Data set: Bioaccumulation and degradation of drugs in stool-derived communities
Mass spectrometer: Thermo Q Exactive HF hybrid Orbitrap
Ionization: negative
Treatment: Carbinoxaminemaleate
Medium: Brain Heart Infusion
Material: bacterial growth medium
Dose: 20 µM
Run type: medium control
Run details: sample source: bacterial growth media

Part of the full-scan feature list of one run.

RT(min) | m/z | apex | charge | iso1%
0.43 | 230.013 | 3.6e5 | - | -
0.43 | 159.924 | 3.2e5 | - | -
0.43 | 230.946 | 2.8e5 | - | -
0.43 | 293.049 | 2.4e5 | - | -
0.43 | 317.007 | 2.3e5 | - | -
0.43 | 204.993 | 2.3e5 | - | -
0.43 | 188.071 | 2.3e5 | - | -
0.43 | 269.006 | 2.3e5 | - | -
0.43 | 282.959 | 2.1e5 | - | -
0.43 | 192.066 | 2.0e5 | - | -
0.43 | 363.029 | 2.0e5 | - | -
0.43 | 299.016 | 2.0e5 | - | -
0.43 | 264.012 | 2.0e5 | - | -
0.43 | 267.010 | 1.9e5 | - | -
0.43 | 319.003 | 1.9e5 | - | -
0.43 | 219.008 | 1.9e5 | - | -
0.43 | 313.032 | 1.9e5 | - | -
0.43 | 249.019 | 1.9e5 | - | -
0.43 | 325.185 | 1.7e5 | - | -
0.43 | 259.192 | 1.7e5 | - | -
0.43 | 236.999 | 1.7e5 | - | -
0.43 | 192.928 | 1.7e5 | - | -
0.43 | 319.231 | 1.7e5 | - | -
0.43 | 196.061 | 1.7e5 | - | -
0.43 | 175.002 | 1.6e5 | - | -
0.43 | 263.083 | 1.6e5 | - | -
0.43 | 485.101 | 1.5e5 | - | -
0.43 | 293.027 | 1.4e5 | - | -
0.43 | 235.003 | 1.4e5 | - | -
0.43 | 279.009 | 1.3e5 | - | -
0.43 | 345.038 | 1.3e5 | - | -
0.44 | 183.848 | 8.0e5 | - | -
0.44 | 185.845 | 6.3e5 | - | -
0.44 | 102.948 | 4.6e5 | - | -
0.44 | 165.019 | 3.7e5 | - | -
0.44 | 336.859 | 3.3e5 | - | -
0.44 | 212.002 | 2.9e5 | - | -
0.44 | 252.948 | 2.3e5 | - | -
0.44 | 214.050 | 1.9e5 | - | -
0.44 | 247.120 | 1.5e5 | - | -
0.44 | 451.293 | 1.4e5 | - | -
0.44 | 189.931 | 1.3e5 | - | -
0.44 | 349.867 | 1.3e5 | - | -
0.44 | 181.098 | 1.5e6 | 1 | 11
0.44 | 213.070 | 8.3e5 | - | -
0.44 | 175.061 | 8.2e5 | - | -
0.44 | 128.948 | 7.3e5 | - | -
0.44 | 173.926 | 3.6e5 | - | -
0.44 | 167.046 | 2.7e5 | - | -
0.44 | 285.182 | 2.4e5 | - | -
0.44 | 119.975 | 2.0e5 | - | -
0.44 | 437.291 | 1.8e5 | - | -
0.44 | 144.943 | 1.6e5 | - | -
0.44 | 139.006 | 1.6e5 | - | -
0.44 | 214.880 | 1.4e5 | - | -
0.44 | 129.936 | 1.3e5 | - | -
0.45 | 160.841 | 1.2e6 | - | -
0.45 | 162.838 | 1.2e6 | - | -
0.45 | 94.994 | 1.0e6 | - | -
0.45 | 187.861 | 8.1e5 | - | -
0.45 | 130.943 | 7.0e5 | - | -
0.45 | 189.858 | 5.3e5 | - | -
0.45 | 255.822 | 4.9e5 | - | -
0.45 | 257.819 | 4.3e5 | - | -
0.45 | 164.836 | 3.6e5 | - | -
0.45 | 129.019 | 2.9e5 | - | -
0.45 | 180.899 | 2.7e5 | - | -
0.45 | 225.061 | 2.3e5 | - | -
0.45 | 151.051 | 2.3e5 | - | -
0.45 | 256.131 | 1.9e5 | - | -
0.45 | 137.035 | 1.9e5 | - | -
0.45 | 259.816 | 1.7e5 | - | -
0.45 | 277.062 | 1.5e5 | - | -
0.45 | 99.925 | 1.5e5 | - | -
0.45 | 170.870 | 1.4e5 | - | -
0.46 | 242.013 | 4.7e5 | - | -
0.46 | 146.965 | 3.8e5 | - | -
0.46 | 197.808 | 2.5e5 | - | -
0.46 | 136.909 | 1.7e5 | - | -
0.46 | 248.922 | 1.4e5 | - | -
0.46 | 129.975 | 1.3e5 | - | -
0.46 | 377.086 | 1.3e5 | - | -
0.47 | 84.950 | 1.5e6 | - | -
0.47 | 167.931 | 3.0e5 | - | -
0.47 | 140.985 | 2.5e5 | - | -
0.47 | 204.899 | 2.5e5 | - | -
0.47 | 102.956 | 2.1e5 | - | -
0.47 | 214.928 | 2.0e5 | - | -
0.47 | 119.946 | 1.8e5 | - | -
0.47 | 204.027 | 1.8e5 | - | -
0.47 | 195.810 | 1.7e5 | - | -
0.47 | 188.897 | 1.5e5 | - | -
0.47 | 231.089 | 1.3e6 | 1 | 14
0.47 | 116.928 | 1.1e6 | - | -
0.47 | 214.087 | 1.1e6 | - | -
0.47 | 222.113 | 4.4e5 | - | -
0.47 | 255.932 | 4.4e5 | - | -
0.47 | 252.997 | 3.1e5 | - | -
0.47 | 199.981 | 3.0e5 | - | -
0.47 | 215.033 | 3.0e5 | - | -
0.47 | 220.947 | 2.9e5 | - | -
0.47 | 421.187 | 2.7e5 | - | -
0.47 | 256.192 | 2.4e5 | - | -
0.47 | 243.143 | 2.3e5 | - | -
0.47 | 128.959 | 1.9e5 | - | -
0.47 | 240.911 | 1.8e5 | - | -
0.48 | 208.098 | 1.0e6 | 1 | 13
0.48 | 173.081 | 8.9e5 | - | -
0.48 | 172.080 | 7.5e5 | - | -
0.48 | 184.134 | 6.9e5 | - | -
0.48 | 214.072 | 3.7e5 | - | -
0.48 | 148.043 | 2.7e5 | - | -
0.48 | 152.071 | 2.6e5 | - | -
0.48 | 198.059 | 2.3e5 | - | -
0.48 | 150.989 | 2.3e5 | - | -
0.48 | 221.903 | 1.4e5 | - | -
0.48 | 274.109 | 1.4e5 | - | -
0.48 | 94.029 | 1.3e5 | - | -
0.49 | 214.108 | 1.6e6 | 1 | 9
0.49 | 159.102 | 1.2e6 | - | -
0.49 | 138.055 | 9.9e5 | - | -
0.49 | 228.160 | 8.3e5 | - | -
0.49 | 276.124 | 6.9e5 | - | -
0.49 | 255.129 | 5.9e5 | - | -
0.49 | 112.040 | 4.2e5 | - | -
0.49 | 194.082 | 3.5e5 | - | -
0.49 | 189.040 | 3.5e5 | - | -
0.49 | 262.109 | 3.4e5 | - | -
0.49 | 170.118 | 3.2e5 | - | -
0.49 | 158.064 | 3.1e5 | - | -
0.49 | 226.108 | 8.6e5 | 1 | 9
0.49 | 313.177 | 7.4e5 | 1 | 29
0.49 | 260.096 | 5.9e5 | - | -
0.49 | 115.039 | 4.8e5 | - | -
0.49 | 248.093 | 2.8e5 | - | -
0.49 | 285.071 | 2.7e5 | - | -
0.49 | 256.098 | 2.6e5 | - | -
0.49 | 206.064 | 2.4e5 | - | -
0.49 | 154.050 | 2.3e5 | - | -
0.49 | 171.066 | 2.2e5 | - | -
0.49 | 169.050 | 2.1e5 | - | -
0.49 | 325.176 | 1.9e5 | - | -
0.49 | 306.036 | 1.7e5 | - | -
0.49 | 369.167 | 1.5e5 | - | -
0.49 | 169.011 | 1.4e5 | - | -
0.49 | 201.090 | 1.3e5 | - | -
0.50 | 239.140 | 1.1e6 | 1 | 13
0.50 | 268.080 | 1.0e6 | 1 | 15
0.50 | 214.145 | 1.0e6 | 1 | 14
0.50 | 401.193 | 6.9e5 | 1 | 19
0.50 | 212.092 | 5.4e5 | - | -
0.50 | 341.021 | 3.8e5 | 1 | 24
0.50 | 300.018 | 3.8e5 | - | -
0.50 | 283.076 | 3.6e5 | - | -
0.50 | 182.118 | 3.1e5 | - | -
0.50 | 128.107 | 3.0e5 | - | -
0.50 | 258.051 | 2.5e5 | - | -
0.50 | 325.966 | 2.4e5 | - | -
0.50 | 242.082 | 2.3e5 | - | -
0.50 | 423.175 | 2.3e5 | - | -
0.50 | 500.262 | 2.3e5 | - | -
0.50 | 157.086 | 2.2e5 | - | -
0.50 | 380.156 | 2.1e5 | - | -
0.50 | 233.043 | 1.7e5 | - | -
0.50 | 295.015 | 1.5e5 | - | -
0.50 | 266.140 | 1.3e5 | - | -
0.51 | 332.136 | 1.9e5 | - | -
0.51 | 168.102 | 1.8e5 | - | -
0.51 | 125.060 | 1.7e5 | - | -
0.51 | 353.101 | 1.6e5 | - | -
0.51 | 262.145 | 6.3e5 | 1 | 14
0.51 | 145.086 | 5.6e5 | - | -
0.51 | 401.229 | 5.1e5 | - | -
0.51 | 153.022 | 3.6e5 | - | -
0.51 | 178.050 | 3.1e5 | - | -
0.51 | 387.178 | 2.6e5 | - | -
0.51 | 268.117 | 2.1e5 | - | -
0.51 | 269.060 | 2.1e5 | - | -
0.51 | 239.997 | 1.8e5 | - | -
0.51 | 236.105 | 1.7e5 | - | -
0.51 | 181.061 | 1.5e5 | - | -
0.51 | 250.120 | 1.5e5 | - | -
0.51 | 210.113 | 1.4e5 | - | -
0.52 | 172.061 | 1.0e6 | - | -
0.52 | 162.055 | 9.4e5 | - | -
0.52 | 285.146 | 8.5e5 | 1 | 17
0.52 | 190.087 | 6.1e5 | 1 | 17
0.52 | 197.045 | 5.6e5 | - | -
0.52 | 244.098 | 4.0e5 | - | -
0.52 | 299.919 | 2.6e5 | - | -
0.52 | 209.004 | 2.5e5 | - | -
0.52 | 248.129 | 2.4e5 | - | -
0.52 | 269.114 | 2.4e5 | - | -
0.52 | 138.019 | 2.3e5 | - | -
0.52 | 314.122 | 2.2e5 | - | -
0.52 | 256.119 | 2.2e5 | - | -
0.52 | 387.214 | 2.1e5 | - | -
0.52 | 237.124 | 1.8e5 | - | -
0.52 | 201.113 | 1.7e5 | - | -
0.52 | 267.135 | 1.7e5 | - | -
0.52 | 179.071 | 1.6e5 | - | -
0.52 | 184.061 | 1.5e5 | - | -
0.52 | 246.117 | 1.4e5 | - | -
0.52 | 311.169 | 1.3e5 | - | -
0.52 | 435.214 | 1.3e5 | - | -
0.52 | 331.133 | 1.3e5 | - | -
0.52 | 255.135 | 1.3e5 | - | -
0.53 | 153.066 | 1.6e6 | 1 | 7
0.53 | 218.049 | 1.3e6 | 1 | 9
0.53 | 343.049 | 8.2e5 | 1 | 14
0.53 | 354.240 | 6.5e5 | 1 | 16
0.53 | 128.948 | 6.4e5 | - | -
0.53 | 255.171 | 5.6e5 | 1 | 17
0.53 | 163.039 | 5.2e5 | - | -
0.53 | 157.050 | 4.8e5 | - | -
0.53 | 199.058 | 4.3e5 | - | -
0.53 | 177.040 | 3.7e5 | - | -
0.53 | 391.034 | 3.6e5 | - | -
0.53 | 124.040 | 3.5e5 | - | -
0.53 | 174.059 | 3.3e5 | - | -
0.53 | 259.192 | 3.3e5 | - | -
0.53 | 435.032 | 3.3e5 | - | -
0.53 | 230.996 | 3.2e5 | - | -
0.53 | 143.034 | 2.6e5 | - | -
0.53 | 194.996 | 2.5e5 | - | -
0.53 | 269.187 | 2.1e5 | - | -
0.53 | 213.994 | 2.1e5 | - | -
0.53 | 232.101 | 2.1e5 | - | -
0.53 | 119.975 | 2.0e5 | - | -
0.53 | 231.160 | 2.0e5 | - | -
0.53 | 253.003 | 1.9e5 | - | -
0.53 | 254.103 | 1.8e5 | - | -
0.53 | 199.097 | 1.7e5 | - | -
0.53 | 216.087 | 1.7e5 | - | -
0.53 | 114.092 | 1.5e5 | - | -
0.53 | 139.039 | 1.4e5 | - | -
0.53 | 180.030 | 1.3e5 | - | -
0.53 | 187.097 | 1.4e6 | - | -
0.53 | 225.124 | 7.4e5 | - | -
0.53 | 139.003 | 6.6e5 | - | -
0.53 | 271.130 | 5.8e5 | - | -
0.53 | 224.093 | 4.2e5 | - | -
0.53 | 230.082 | 4.2e5 | - | -
0.53 | 159.066 | 4.0e5 | - | -
0.53 | 273.088 | 2.9e5 | - | -
0.53 | 423.084 | 2.5e5 | - | -
0.53 | 292.119 | 2.2e5 | - | -
0.53 | 253.119 | 1.9e5 | - | -
0.53 | 194.045 | 1.9e5 | - | -
0.53 | 396.214 | 1.9e5 | - | -
0.53 | 85.065 | 1.6e5 | - | -
0.53 | 322.177 | 1.6e5 | - | -
0.53 | 388.224 | 1.6e5 | - | -
0.53 | 182.082 | 1.5e5 | - | -
0.53 | 232.065 | 1.4e5 | - | -
0.53 | 299.016 | 1.3e5 | - | -
0.54 | 218.085 | 9.7e5 | - | -
0.54 | 238.108 | 9.1e5 | 1 | 14
0.54 | 110.024 | 5.9e5 | - | -
0.54 | 152.035 | 4.4e5 | - | -
0.54 | 93.034 | 3.9e5 | - | -
0.54 | 512.148 | 3.0e5 | - | -
0.54 | 273.125 | 2.7e5 | - | -
0.54 | 297.145 | 1.8e5 | - | -
0.55 | 167.046 | 1.5e6 | 1 | 8
0.55 | 255.932 | 7.3e5 | - | -
0.55 | 283.130 | 3.9e5 | - | -
0.55 | 329.234 | 2.6e5 | - | -
0.55 | 383.202 | 2.3e5 | - | -
0.55 | 358.166 | 2.2e5 | - | -
0.55 | 241.156 | 2.0e5 | - | -
0.55 | 544.197 | 1.9e5 | - | -
0.55 | 227.103 | 1.7e5 | - | -
0.55 | 114.019 | 1.5e5 | - | -
0.55 | 220.947 | 9.2e5 | - | -
0.55 | 129.018 | 8.8e5 | - | -
0.55 | 126.019 | 5.4e5 | - | -
0.55 | 173.081 | 4.7e5 | - | -
0.55 | 242.013 | 4.5e5 | - | -
0.55 | 188.897 | 3.6e5 | - | -
0.55 | 190.894 | 2.7e5 | - | -
0.55 | 275.845 | 2.3e5 | - | -
0.55 | 340.224 | 1.9e5 | - | -
0.55 | 143.071 | 1.8e5 | - | -
0.55 | 99.044 | 1.5e5 | - | -
0.55 | 211.108 | 1.3e5 | - | -
0.56 | 210.077 | 1.4e6 | 1 | 11
0.56 | 330.135 | 6.0e5 | - | -
0.56 | 250.108 | 5.0e5 | - | -
0.56 | 285.182 | 4.8e5 | - | -
0.56 | 222.944 | 3.9e5 | - | -
0.56 | 309.146 | 3.9e5 | - | -
0.56 | 268.971 | 3.6e5 | - | -
0.56 | 114.657 | 2.9e5 | - | -
0.56 | 277.842 | 2.8e5 | - | -
0.56 | 96.959 | 2.7e5 | - | -
0.56 | 170.938 | 2.3e5 | - | -
0.56 | 182.009 | 2.2e5 | - | -
0.56 | 85.029 | 2.0e5 | - | -
0.56 | 245.093 | 1.7e5 | - | -
0.57 | 214.928 | 7.6e5 | - | -
0.57 | 284.934 | 5.3e5 | - | -
0.57 | 115.350 | 3.2e5 | - | -
0.57 | 182.991 | 2.5e5 | - | -
0.57 | 197.926 | 1.8e5 | - | -
0.57 | 400.945 | 1.5e5 | - | -
0.57 | 283.926 | 1.3e5 | - | -
0.57 | 457.120 | 1.3e5 | - | -
0.58 | 95.024 | 8.3e5 | - | -
0.58 | 153.030 | 4.4e5 | - | -
0.58 | 167.034 | 2.6e5 | - | -
0.58 | 239.868 | 2.2e5 | - | -
0.58 | 437.291 | 1.6e5 | - | -
0.58 | 309.125 | 1.3e5 | - | -
0.58 | 185.043 | 2.5e5 | - | -
0.58 | 211.942 | 1.6e5 | - | -
0.58 | 149.002 | 1.3e5 | - | -
0.59 | 204.899 | 4.5e5 | - | -
0.59 | 216.980 | 3.6e5 | - | -
0.59 | 205.073 | 3.4e5 | - | -
0.59 | 207.051 | 2.5e5 | - | -
0.59 | 289.156 | 1.8e5 | - | -
0.59 | 317.172 | 1.8e5 | - | -
0.59 | 286.986 | 1.7e5 | - | -
0.59 | 249.153 | 1.6e5 | - | -
0.59 | 219.089 | 1.3e5 | - | -
0.59 | 206.896 | 1.3e5 | - | -
0.60 | 199.072 | 2.9e5 | - | -
0.60 | 330.976 | 1.5e5 | - | -
0.60 | 333.028 | 1.4e5 | - | -
0.60 | 115.007 | 1.1e6 | - | -
0.60 | 260.970 | 7.9e5 | - | -
0.60 | 71.002 | 6.4e5 | - | -
0.60 | 115.350 | 3.1e5 | - | -
0.60 | 323.098 | 2.7e5 | - | -
0.60 | 244.028 | 2.1e5 | - | -
0.60 | 301.091 | 1.3e5 | - | -
0.61 | 229.033 | 7.0e5 | - | -
0.61 | 78.985 | 3.6e5 | - | -
0.61 | 295.086 | 2.8e5 | - | -
0.61 | 233.049 | 1.4e5 | - | -
0.61 | 421.162 | 1.3e5 | - | -
0.62 | 382.199 | 1.2e6 | - | -
0.62 | 186.023 | 6.9e5 | - | -
0.62 | 202.964 | 4.8e5 | - | -
0.62 | 108.045 | 2.1e5 | - | -
0.62 | 339.156 | 1.9e5 | - | -
0.62 | 123.019 | 1.6e5 | - | -
0.62 | 305.114 | 1.2e6 | 1 | 17
0.62 | 142.032 | 7.6e5 | - | -
0.62 | 257.114 | 4.5e5 | - | -
0.62 | 220.098 | 4.2e5 | - | -
0.62 | 171.027 | 4.1e5 | - | -
0.62 | 198.077 | 3.0e5 | - | -
0.62 | 275.140 | 2.7e5 | - | -
0.62 | 199.981 | 2.6e5 | - | -
0.62 | 451.293 | 1.9e5 | - | -
0.62 | 245.096 | 1.6e5 | - | -
0.62 | 180.030 | 1.5e5 | - | -
0.62 | 237.124 | 1.3e5 | - | -
0.63 | 160.841 | 2.5e5 | - | -
0.63 | 262.109 | 2.4e5 | - | -
0.63 | 293.097 | 2.4e5 | - | -
0.63 | 212.038 | 2.2e5 | - | -
0.63 | 241.029 | 2.0e5 | - | -
0.63 | 216.124 | 1.8e5 | - | -
0.63 | 204.065 | 1.5e5 | - | -
0.63 | 373.161 | 1.3e5 | - | -
0.63 | 286.141 | 1.3e5 | - | -
0.64 | 257.151 | 1.0e6 | 1 | 11
0.64 | 271.166 | 5.1e5 | 1 | 17
0.64 | 228.033 | 4.2e5 | - | -
0.64 | 125.024 | 4.1e5 | - | -
0.64 | 303.156 | 3.5e5 | - | -
0.64 | 162.839 | 2.1e5 | - | -
0.64 | 318.028 | 2.1e5 | - | -
0.64 | 240.085 | 2.1e5 | - | -
0.64 | 445.195 | 2.0e5 | - | -
0.64 | 286.091 | 1.8e5 | - | -
0.64 | 143.864 | 1.5e5 | - | -
0.64 | 208.856 | 1.3e5 | - | -
0.65 | 189.858 | 1.2e6 | - | -
0.65 | 139.051 | 9.0e5 | 1 | 8
0.65 | 144.045 | 8.6e5 | - | -
0.65 | 180.981 | 3.9e5 | - | -
0.65 | 178.965 | 3.0e5 | - | -
0.65 | 231.918 | 2.7e5 | - | -
0.65 | 283.166 | 2.2e5 | - | -
0.65 | 206.997 | 2.1e5 | - | -
0.65 | 257.076 | 1.9e5 | - | -
0.65 | 185.865 | 1.7e5 | - | -
0.65 | 264.018 | 1.5e5 | - | -
0.65 | 168.066 | 1.5e5 | - | -
0.65 | 140.071 | 1.4e5 | - | -
0.65 | 319.002 | 1.3e5 | - | -
0.65 | 119.946 | 1.3e5 | - | -
0.65 | 320.146 | 1.1e6 | - | -
0.65 | 349.137 | 2.4e5 | - | -
0.65 | 235.093 | 2.3e5 | - | -
0.65 | 139.039 | 2.0e5 | - | -
